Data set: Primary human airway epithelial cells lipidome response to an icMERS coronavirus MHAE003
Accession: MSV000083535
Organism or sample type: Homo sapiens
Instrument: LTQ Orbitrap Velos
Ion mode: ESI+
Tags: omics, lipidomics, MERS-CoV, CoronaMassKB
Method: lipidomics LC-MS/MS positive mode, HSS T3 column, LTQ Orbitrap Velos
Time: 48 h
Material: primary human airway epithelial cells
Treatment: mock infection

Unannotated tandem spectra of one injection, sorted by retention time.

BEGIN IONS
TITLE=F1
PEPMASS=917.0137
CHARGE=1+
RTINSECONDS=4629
300.3615 358
899.2498 999
900.2286 450
END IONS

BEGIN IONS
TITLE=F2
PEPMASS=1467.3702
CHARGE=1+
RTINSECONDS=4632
824.0875 174
861.2776 416
875.7024 354
887.1721 170
905.9530 146
907.0190 256
907.9727 202
917.1522 681
1091.1437 198
1408.1971 301
1412.7297 155
1450.0756 205
1451.0012 448
1451.7184 999
END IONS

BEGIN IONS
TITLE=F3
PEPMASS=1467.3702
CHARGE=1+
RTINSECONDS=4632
863.1879 132
864.1140 96
864.9302 97
904.9937 153
906.1028 514
907.1156 273
918.9093 91
1277.5205 85
1335.0020 88
1368.8807 103
1407.7177 153
1448.9825 157
1449.9271 365
1450.6851 999
END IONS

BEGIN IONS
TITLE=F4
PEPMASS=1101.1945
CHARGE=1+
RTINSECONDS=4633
1083.4600 113
1084.3302 999
END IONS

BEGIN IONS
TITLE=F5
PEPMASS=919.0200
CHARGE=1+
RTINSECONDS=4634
296.3307 172
297.3343 102
300.3257 623
301.3290 339
338.3776 186
339.3809 133
352.3933 299
353.3968 242
356.3884 999
357.3915 805
358.3946 106
900.0063 183
901.0102 109
919.0236 487
END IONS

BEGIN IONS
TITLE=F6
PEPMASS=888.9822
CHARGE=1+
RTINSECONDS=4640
184.0732 5
272.2947 20
282.3162 6
296.3309 26
300.3257 85
310.3466 11
324.3620 23
328.3572 87
338.3775 16
352.3932 32
356.3883 130
801.5342 7
870.9709 37
888.9823 999
END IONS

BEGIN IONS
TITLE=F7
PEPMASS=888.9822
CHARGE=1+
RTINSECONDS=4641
272.2802 47
300.3168 259
328.3629 292
356.4225 562
801.7892 56
871.1379 999
872.1234 625
END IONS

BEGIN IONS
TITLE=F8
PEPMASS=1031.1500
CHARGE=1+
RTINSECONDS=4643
356.4322 98
697.5443 96
798.2104 95
934.1971 212
946.7621 131
968.4073 114
970.0123 124
972.9008 121
975.3806 95
995.3129 114
996.2150 142
1012.6085 294
1013.3734 999
1014.2404 702
END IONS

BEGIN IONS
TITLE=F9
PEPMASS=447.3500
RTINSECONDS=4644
85.0783 189
99.1212 148
141.1395 691
149.0882 85
289.1635 999
307.2777 338
343.2078 63
387.3426 95
389.3543 76
429.4668 326
430.3374 103
431.2153 564
END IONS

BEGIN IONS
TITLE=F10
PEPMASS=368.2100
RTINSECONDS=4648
132.1275 999
308.2605 64
350.3051 227
351.2379 69
END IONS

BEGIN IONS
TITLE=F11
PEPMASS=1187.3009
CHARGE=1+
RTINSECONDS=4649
578.7404 191
819.8450 139
951.4507 136
1067.6014 144
1098.8981 125
1102.3546 242
1127.3531 259
1129.5610 190
1131.3518 178
1132.3406 450
1138.5006 123
1142.5955 134
1169.6055 999
1170.3358 233
END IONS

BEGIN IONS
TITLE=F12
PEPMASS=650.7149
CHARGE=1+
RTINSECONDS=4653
323.4002 45
326.3815 52
632.8172 999
633.7751 199
END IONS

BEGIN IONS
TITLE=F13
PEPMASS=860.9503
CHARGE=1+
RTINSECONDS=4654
184.0731 26
282.3152 91
296.3307 214
300.3256 619
328.3573 46
338.3777 61
352.3931 135
356.3882 347
604.6738 34
842.9396 146
860.9510 999
END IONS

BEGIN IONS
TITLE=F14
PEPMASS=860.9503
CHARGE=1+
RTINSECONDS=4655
300.3509 477
356.4311 452
773.7271 52
843.0820 999
844.0590 485
END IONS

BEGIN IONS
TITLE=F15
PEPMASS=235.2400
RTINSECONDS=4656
113.1250 70
132.1475 589
136.1258 235
138.1190 999
153.1977 236
165.1318 131
175.1154 225
176.1644 72
177.1273 147
178.1462 988
192.1286 113
193.0331 734
217.1614 564
218.1964 207
END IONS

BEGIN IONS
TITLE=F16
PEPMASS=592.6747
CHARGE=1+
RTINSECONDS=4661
574.6169 999
575.5687 748
END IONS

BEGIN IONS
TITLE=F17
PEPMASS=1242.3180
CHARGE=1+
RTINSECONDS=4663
607.8809 224
608.9550 234
640.4230 190
664.9956 251
681.8564 471
682.8035 404
987.2844 248
1081.4929 167
1144.4723 218
1184.1561 230
1185.3027 179
1187.2872 251
1188.0648 242
1225.5052 999
END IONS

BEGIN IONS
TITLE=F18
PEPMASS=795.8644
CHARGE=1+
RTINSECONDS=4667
132.1381 151
352.3930 136
646.7209 52
664.7316 999
END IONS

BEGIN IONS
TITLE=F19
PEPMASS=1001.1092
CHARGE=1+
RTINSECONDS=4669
691.7877 99
817.9288 77
824.7980 92
941.0022 201
941.9274 253
955.2363 84
957.0674 124
959.3511 119
967.3228 114
971.3629 214
983.1344 999
984.1337 625
985.0399 170
992.9313 163
END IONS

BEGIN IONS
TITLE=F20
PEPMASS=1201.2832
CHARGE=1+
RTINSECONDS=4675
649.0449 149
845.7896 298
873.2296 145
920.0392 246
1027.5082 176
1106.2476 169
1116.3763 344
1139.5222 230
1140.9829 159
1143.3942 197
1157.8306 206
1165.2415 237
1166.4897 322
1183.5769 999
END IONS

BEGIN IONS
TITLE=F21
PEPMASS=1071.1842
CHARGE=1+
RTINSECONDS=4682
172.1485 35
184.0731 62
231.0930 34
287.3217 39
321.8565 45
347.1040 42
419.8448 53
444.6815 39
647.2062 35
871.2188 38
1053.1550 51
1071.1748 999
END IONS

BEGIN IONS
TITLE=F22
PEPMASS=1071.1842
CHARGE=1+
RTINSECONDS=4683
795.2938 58
853.1462 55
867.1674 52
947.0468 59
953.5251 60
985.9509 71
1010.9711 183
1011.7744 124
1013.2811 81
1025.3630 78
1027.8499 110
1041.4032 74
1053.3120 999
1054.3433 420
END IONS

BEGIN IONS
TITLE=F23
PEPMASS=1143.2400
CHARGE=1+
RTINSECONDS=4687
606.7584 301
786.8657 98
808.9425 381
809.8027 128
891.8381 380
1016.9071 98
1026.9757 110
1036.2502 104
1037.1313 96
1055.8718 181
1058.4949 142
1125.4913 999
1126.5587 937
1129.3159 118
END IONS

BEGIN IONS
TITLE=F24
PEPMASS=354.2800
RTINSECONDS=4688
103.0827 999
118.1340 261
175.0872 590
337.3045 328
END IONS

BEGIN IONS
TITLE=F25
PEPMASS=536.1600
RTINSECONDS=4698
149.0448 345
167.0553 130
281.0509 406
299.0614 850
320.9193 165
322.9143 92
344.9762 113
358.8435 99
359.0279 120
415.0360 399
417.8567 481
434.8600 94
451.8626 119
476.8698 999
END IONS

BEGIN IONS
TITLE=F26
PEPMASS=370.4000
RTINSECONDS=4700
195.1456 260
244.2916 183
285.1245 212
310.1686 749
311.1920 209
312.2596 426
313.2931 161
314.2694 128
325.2899 159
326.3416 175
328.1932 310
329.0578 892
334.3295 185
353.3574 999
END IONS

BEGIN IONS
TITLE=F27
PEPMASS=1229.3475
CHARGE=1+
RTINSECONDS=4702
608.0170 183
608.8958 244
678.0516 203
717.7192 211
1009.5935 204
1032.3042 217
1105.3141 162
1113.4377 212
1169.4811 558
1171.3414 261
1174.2410 999
1190.5850 162
1193.3206 299
1211.6061 663
END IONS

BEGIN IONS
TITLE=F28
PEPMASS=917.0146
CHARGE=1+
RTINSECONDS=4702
282.3147 10
296.3307 16
300.3254 106
328.3579 9
338.3773 25
352.3934 51
356.3880 228
829.5640 15
899.0003 39
917.0136 999
END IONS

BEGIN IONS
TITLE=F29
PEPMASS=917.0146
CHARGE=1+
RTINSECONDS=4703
301.3645 44
829.8290 153
831.8463 45
858.7797 63
881.9200 54
899.1759 999
900.2072 827
907.4037 44
END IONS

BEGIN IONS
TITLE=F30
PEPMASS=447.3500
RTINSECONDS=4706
99.1362 146
141.1429 572
149.0930 57
289.1501 999
307.2405 294
387.3542 70
429.3575 285
430.3612 94
431.2484 494
END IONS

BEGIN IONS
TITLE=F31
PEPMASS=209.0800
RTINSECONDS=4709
149.0817 673
151.1692 104
152.1826 262
153.1936 41
162.9628 57
166.2117 50
167.0649 377
191.1137 999
192.2393 117
END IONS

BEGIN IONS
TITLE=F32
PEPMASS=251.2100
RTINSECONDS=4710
124.0848 170
134.1419 47
138.1028 72
139.0856 120
154.1119 999
179.1598 159
180.1143 67
191.1483 149
193.2209 67
194.1443 265
209.1621 48
215.2352 58
233.1538 404
234.1378 168
END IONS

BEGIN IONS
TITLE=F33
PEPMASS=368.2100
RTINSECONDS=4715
86.1221 196
209.2609 74
237.0032 146
295.3621 69
308.2626 375
309.2035 118
310.3215 264
322.3630 74
323.2689 76
324.2587 93
326.3903 208
332.3155 119
333.2350 77
350.4304 999
END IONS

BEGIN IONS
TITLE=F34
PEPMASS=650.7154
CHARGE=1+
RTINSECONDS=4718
592.2418 49
632.8206 999
633.7437 244
END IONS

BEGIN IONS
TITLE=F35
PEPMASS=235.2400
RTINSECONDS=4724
118.1386 999
132.1051 72
136.1023 41
138.1418 130
175.1782 56
178.1749 122
193.0947 90
217.2046 98
END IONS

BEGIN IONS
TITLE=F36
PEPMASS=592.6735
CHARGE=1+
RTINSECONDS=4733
591.4257 6
591.4694 6
591.6631 999
591.8165 8
591.9484 8
592.0364 7
592.1245 7
592.2542 6
592.3839 7
592.4275 7
592.4712 8
592.5135 8
592.6739 970
592.9074 6
END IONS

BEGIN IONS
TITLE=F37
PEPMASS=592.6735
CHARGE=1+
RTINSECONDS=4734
532.3820 276
534.6699 255
574.6351 926
575.5369 999
END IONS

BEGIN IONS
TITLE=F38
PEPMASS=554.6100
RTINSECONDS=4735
296.3308 221
297.3343 296
298.3376 55
300.3253 25
301.3294 37
535.5998 129
536.6038 58
554.6142 999
END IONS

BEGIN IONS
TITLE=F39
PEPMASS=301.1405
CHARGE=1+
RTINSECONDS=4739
181.1603 131
189.0912 140
207.2320 119
227.1771 161
240.2028 237
241.2026 615
244.2553 276
245.1423 93
255.1747 246
258.3081 85
259.2283 323
282.2981 224
283.2752 999
284.1971 350
END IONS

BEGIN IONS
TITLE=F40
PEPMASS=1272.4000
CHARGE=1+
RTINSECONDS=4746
352.3929 43
608.6693 999
636.7027 107
664.7316 983
END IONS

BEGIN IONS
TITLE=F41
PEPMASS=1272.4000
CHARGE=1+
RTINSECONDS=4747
608.7917 777
636.8127 180
664.8790 999
1254.5171 42
END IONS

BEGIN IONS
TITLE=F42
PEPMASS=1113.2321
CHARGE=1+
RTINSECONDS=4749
549.6312 130
789.1251 197
800.7173 145
813.3667 140
860.8667 193
910.7303 235
927.1443 193
946.7854 147
951.2126 200
1051.3888 323
1080.8203 213
1083.3800 254
1095.4208 999
1096.3774 460
END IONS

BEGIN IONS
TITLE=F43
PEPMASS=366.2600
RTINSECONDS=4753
136.8280 192
143.1396 164
154.1199 999
178.1264 218
179.0242 195
268.3010 280
276.1959 195
277.2792 186
308.0443 242
331.3358 214
348.2149 307
348.3205 348
END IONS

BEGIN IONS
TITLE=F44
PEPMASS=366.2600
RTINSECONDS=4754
154.1390 193
267.1745 56
282.1708 54
285.1027 56
306.2333 368
308.1170 165
309.1673 138
320.2000 70
323.2491 111
324.2896 112
330.4098 85
331.3967 70
348.4138 999
349.3422 332
END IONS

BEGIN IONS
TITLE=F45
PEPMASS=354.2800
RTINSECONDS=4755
103.0761 999
118.1252 305
175.0782 662
337.2815 318
END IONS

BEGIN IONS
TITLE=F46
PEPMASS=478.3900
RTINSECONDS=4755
102.1277 94
263.8998 41
304.9036 162
322.9144 329
359.8423 51
360.8385 288
418.8552 243
419.8520 999
END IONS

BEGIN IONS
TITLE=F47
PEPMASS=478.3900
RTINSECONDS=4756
337.4005 103
393.1533 160
415.3993 108
418.3496 285
419.2480 302
420.2860 440
421.3036 106
432.5007 107
433.4972 118
435.4734 96
437.2568 109
459.5358 255
460.3986 999
461.3194 764
END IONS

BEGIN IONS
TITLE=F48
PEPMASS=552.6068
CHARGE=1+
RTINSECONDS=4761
296.3512 455
297.3178 70
420.0077 53
534.7027 999
535.7079 418
END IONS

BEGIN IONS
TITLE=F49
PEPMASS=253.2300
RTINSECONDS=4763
138.1183 414
139.1110 178
140.1555 151
153.1191 214
154.0986 255
155.1493 66
156.1326 50
180.1833 406
181.2151 999
195.0896 79
196.2224 781
211.0485 122
235.2138 916
236.2292 399
END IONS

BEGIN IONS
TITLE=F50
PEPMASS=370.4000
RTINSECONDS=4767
282.1269 42
285.1510 41
286.0960 44
310.3537 96
312.2728 78
328.3413 72
329.0832 101
334.2941 47
352.3930 999
353.3557 175
END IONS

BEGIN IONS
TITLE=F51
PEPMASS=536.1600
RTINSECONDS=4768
149.0449 317
167.0553 136
281.0510 418
299.0617 862
302.9089 82
320.9195 158
344.9762 103
358.8435 81
359.0284 128
415.0365 444
417.8570 430
434.8599 85
451.8625 110
476.8701 999
END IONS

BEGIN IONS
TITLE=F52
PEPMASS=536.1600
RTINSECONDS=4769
281.0914 283
418.0020 68
435.8805 55
475.9644 95
476.9486 128
503.2200 374
517.6577 69
518.6241 139
519.2609 999
END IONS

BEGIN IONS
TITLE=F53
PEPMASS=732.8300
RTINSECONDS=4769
184.0730 999
732.8309 728
END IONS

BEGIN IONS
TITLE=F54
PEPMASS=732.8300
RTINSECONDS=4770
184.0728 999
185.1897 68
547.4916 57
587.6292 41
591.4613 59
672.4142 76
673.0627 62
673.8329 59
674.7345 64
697.6298 48
714.8142 282
715.7400 368
716.7592 68
END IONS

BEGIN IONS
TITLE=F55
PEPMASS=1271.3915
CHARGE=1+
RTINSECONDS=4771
607.9659 308
609.1249 190
664.9876 185
710.9604 248
751.5033 151
754.0775 157
1109.9364 282
1186.8262 198
1211.6539 341
1216.0897 245
1239.7009 305
1241.2021 180
1253.5695 999
1254.6267 240
END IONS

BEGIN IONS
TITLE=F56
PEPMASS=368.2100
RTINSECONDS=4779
132.0922 999
308.0726 81
350.3098 170
351.3204 73
END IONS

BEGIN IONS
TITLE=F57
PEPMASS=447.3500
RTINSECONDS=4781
141.0940 643
149.0548 88
235.2644 48
289.0786 999
307.2072 275
387.2384 88
389.2769 61
429.3906 258
430.2028 91
431.1492 558
END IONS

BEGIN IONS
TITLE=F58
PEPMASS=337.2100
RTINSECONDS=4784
179.1773 150
235.1388 86
238.2835 89
249.2425 65
252.0937 84
253.1358 70
277.2199 292
279.2314 154
293.1682 89
295.2211 101
301.3189 113
309.2662 95
319.3405 999
320.2368 248
END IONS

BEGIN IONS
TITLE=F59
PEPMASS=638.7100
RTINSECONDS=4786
582.4712 62
619.8672 999
620.8282 682
621.6931 145
END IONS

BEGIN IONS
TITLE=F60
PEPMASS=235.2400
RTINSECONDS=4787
118.1438 999
132.1267 65
138.1021 156
153.1194 47
175.1172 59
178.2074 147
193.0676 88
217.1875 146
END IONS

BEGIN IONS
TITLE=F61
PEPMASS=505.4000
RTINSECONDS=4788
281.1974 74
343.2188 77
403.6902 80
420.0496 114
421.1989 80
445.3172 277
446.3419 74
447.4264 336
449.5465 125
461.3781 60
469.5267 79
487.5618 999
488.4449 280
497.0274 151
END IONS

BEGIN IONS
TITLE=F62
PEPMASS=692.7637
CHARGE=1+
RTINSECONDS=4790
353.3407 74
414.4755 50
631.6867 42
632.6335 66
634.7961 54
657.7083 55
662.8165 41
674.8848 999
675.8685 806
END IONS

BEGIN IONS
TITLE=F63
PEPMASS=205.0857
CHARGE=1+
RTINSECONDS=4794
108.9844 42
110.1170 85
135.1224 108
138.8550 47
145.0838 346
147.1356 205
150.0770 97
163.0881 999
164.0494 95
187.1944 379
188.2167 186
END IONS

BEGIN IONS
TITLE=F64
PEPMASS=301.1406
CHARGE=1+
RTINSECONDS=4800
109.0733 81
173.1481 223
193.2076 115
214.8994 91
240.2674 435
241.2020 383
242.1494 90
244.1965 573
247.1090 104
255.2774 86
257.0163 135
259.2948 146
283.3052 999
284.3265 313
END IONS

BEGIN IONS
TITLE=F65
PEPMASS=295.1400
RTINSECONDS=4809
140.1116 112
141.1711 86
180.1841 283
181.2331 216
182.2277 120
220.2214 115
235.2770 110
237.1781 107
238.2506 999
252.3167 69
253.2933 103
259.2287 69
277.2734 765
278.2881 433
END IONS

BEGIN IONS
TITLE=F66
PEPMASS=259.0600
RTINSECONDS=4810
129.0418 107
157.0960 291
162.1782 999
185.0872 842
199.1075 449
200.1962 273
201.2413 129
202.1281 285
217.1645 547
229.1567 365
231.2421 137
240.2589 226
241.1754 946
242.1952 364
END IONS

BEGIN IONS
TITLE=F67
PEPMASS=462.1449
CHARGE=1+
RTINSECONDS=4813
403.3553 42
404.2120 42
445.0808 999
END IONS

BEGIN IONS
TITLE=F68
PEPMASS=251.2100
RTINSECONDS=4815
98.0964 66
124.0885 145
139.0387 143
153.1478 110
154.1296 999
175.1562 70
179.1594 235
180.2326 110
191.1382 174
193.1778 66
194.2369 351
215.2599 76
233.1492 502
234.1725 203
END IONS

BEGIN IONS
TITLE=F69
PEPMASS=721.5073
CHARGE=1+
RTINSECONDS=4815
184.0729 999
185.0776 89
469.1955 42
END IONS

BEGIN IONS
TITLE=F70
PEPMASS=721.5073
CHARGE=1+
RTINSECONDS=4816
184.1415 364
580.7798 306
595.5230 495
597.8181 271
630.8948 180
636.3920 191
637.3561 281
663.5978 359
679.7163 205
685.7316 173
686.5229 195
702.8259 270
703.7302 999
704.7202 738
END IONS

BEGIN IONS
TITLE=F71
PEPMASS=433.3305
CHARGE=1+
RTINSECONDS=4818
275.2587 75
290.2533 91
320.8110 78
322.9059 345
325.0514 98
349.0140 92
362.3327 88
370.7386 77
374.2375 291
376.1785 363
376.9445 84
398.3307 90
416.3571 999
417.3266 471
END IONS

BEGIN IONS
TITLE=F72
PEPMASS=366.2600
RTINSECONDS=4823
154.1970 199
281.2823 94
282.2254 105
296.3647 85
306.2680 306
308.2625 159
309.1649 180
322.2101 95
323.1429 109
324.2738 154
330.3369 118
331.2199 85
348.3444 999
349.2463 313
END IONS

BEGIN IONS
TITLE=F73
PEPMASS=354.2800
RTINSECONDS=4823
103.0502 999
118.1151 293
175.0720 658
336.3456 112
337.2488 392
END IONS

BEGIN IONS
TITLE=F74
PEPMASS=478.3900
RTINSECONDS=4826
337.2252 134
393.2777 210
418.3305 193
419.1258 194
420.3063 156
421.3776 114
432.6888 80
433.5191 163
434.7827 109
442.5090 93
459.5459 203
460.4144 999
461.3670 757
462.2379 129
END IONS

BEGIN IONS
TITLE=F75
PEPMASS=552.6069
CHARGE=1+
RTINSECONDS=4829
534.7289 999
535.7250 509
END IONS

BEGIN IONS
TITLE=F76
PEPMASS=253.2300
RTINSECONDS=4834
138.1573 528
140.1449 129
153.1761 245
154.1719 223
156.1693 51
178.1841 261
180.2282 513
195.2224 125
196.1985 771
211.1013 136
235.2527 999
236.2501 541
END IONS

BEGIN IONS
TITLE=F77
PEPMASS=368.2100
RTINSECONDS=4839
132.1284 999
308.2718 52
350.3110 137
351.3381 62
END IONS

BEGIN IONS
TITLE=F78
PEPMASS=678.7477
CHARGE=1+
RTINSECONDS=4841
356.4286 77
593.6259 62
618.7122 81
619.5930 48
660.8591 999
661.6732 668
662.5880 96
END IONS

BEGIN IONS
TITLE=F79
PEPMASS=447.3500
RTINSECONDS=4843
99.1134 191
141.0695 798
149.0756 69
235.1973 76
289.1713 999
307.1314 358
387.2759 59
389.2597 71
429.3517 274
430.2851 127
431.1161 683
END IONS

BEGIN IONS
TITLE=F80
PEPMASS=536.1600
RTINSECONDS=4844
149.0447 406
167.0553 139
281.0508 549
299.0612 996
320.9188 208
322.9143 95
344.9756 142
358.8431 113
359.0279 155
415.0357 505
417.8563 533
434.8595 97
451.8616 141
476.8696 999
END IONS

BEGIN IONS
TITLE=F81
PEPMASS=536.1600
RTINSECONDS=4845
281.0826 225
477.0452 43
503.1727 354
517.5626 50
519.1481 999
END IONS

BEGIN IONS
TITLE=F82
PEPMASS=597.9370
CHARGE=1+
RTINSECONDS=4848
292.8468 84
453.3800 150
511.4276 101
513.3950 203
537.4283 193
538.2574 364
539.5377 232
540.4447 229
552.7675 140
561.7057 95
562.6406 116
579.5934 999
580.6343 978
581.6852 818
END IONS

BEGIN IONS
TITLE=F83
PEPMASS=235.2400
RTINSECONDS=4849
118.1190 999
138.1614 156
153.1770 52
175.1604 52
178.1763 136
192.9419 131
217.1842 146
218.1521 42
END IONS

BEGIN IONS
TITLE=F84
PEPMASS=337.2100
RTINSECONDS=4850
179.0473 118
235.2173 81
238.2830 161
249.1905 55
252.1353 43
253.1958 60
265.2782 49
273.2415 45
277.2691 291
279.0546 180
280.3456 53
301.3232 122
319.2839 999
320.3218 138
END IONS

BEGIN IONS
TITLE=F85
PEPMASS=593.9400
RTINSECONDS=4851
267.3219 101
295.3384 114
310.3871 160
327.3844 86
352.4302 110
509.2858 104
533.3788 98
534.2748 180
535.3832 96
536.4858 100
575.5748 332
576.8909 999
585.2087 181
586.1692 85
END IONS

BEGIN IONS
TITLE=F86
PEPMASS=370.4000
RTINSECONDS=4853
285.1834 64
295.1980 41
296.2852 48
309.3834 47
310.2243 247
311.1662 82
312.3852 100
313.2381 61
328.1707 98
329.1091 86
352.3714 999
353.3235 254
END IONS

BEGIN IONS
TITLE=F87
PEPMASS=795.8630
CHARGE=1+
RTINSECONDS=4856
132.1382 137
352.3930 139
646.7204 59
664.7318 999
END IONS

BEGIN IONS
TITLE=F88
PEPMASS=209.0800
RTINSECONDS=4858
149.0618 583
151.1537 68
152.1088 255
167.0761 305
191.0968 999
192.1162 85
END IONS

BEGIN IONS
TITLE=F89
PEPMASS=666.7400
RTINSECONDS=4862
352.3932 195
353.3967 252
354.3997 46
356.3885 23
357.3916 30
647.7257 172
648.7294 83
666.7396 999
END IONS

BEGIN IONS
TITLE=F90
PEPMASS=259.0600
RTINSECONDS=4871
162.0984 999
185.1606 555
198.2239 288
200.0491 110
201.1852 124
202.2357 219
203.1490 161
213.2172 83
217.1131 216
229.2376 139
230.2132 102
240.2899 162
241.1863 523
242.1563 77
END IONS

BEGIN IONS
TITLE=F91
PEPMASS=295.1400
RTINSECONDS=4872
138.0959 69
139.1134 52
140.1292 117
180.1913 255
196.2220 372
237.2307 81
238.2471 999
253.2568 45
259.3231 48
267.3065 47
277.2691 739
278.2634 444
END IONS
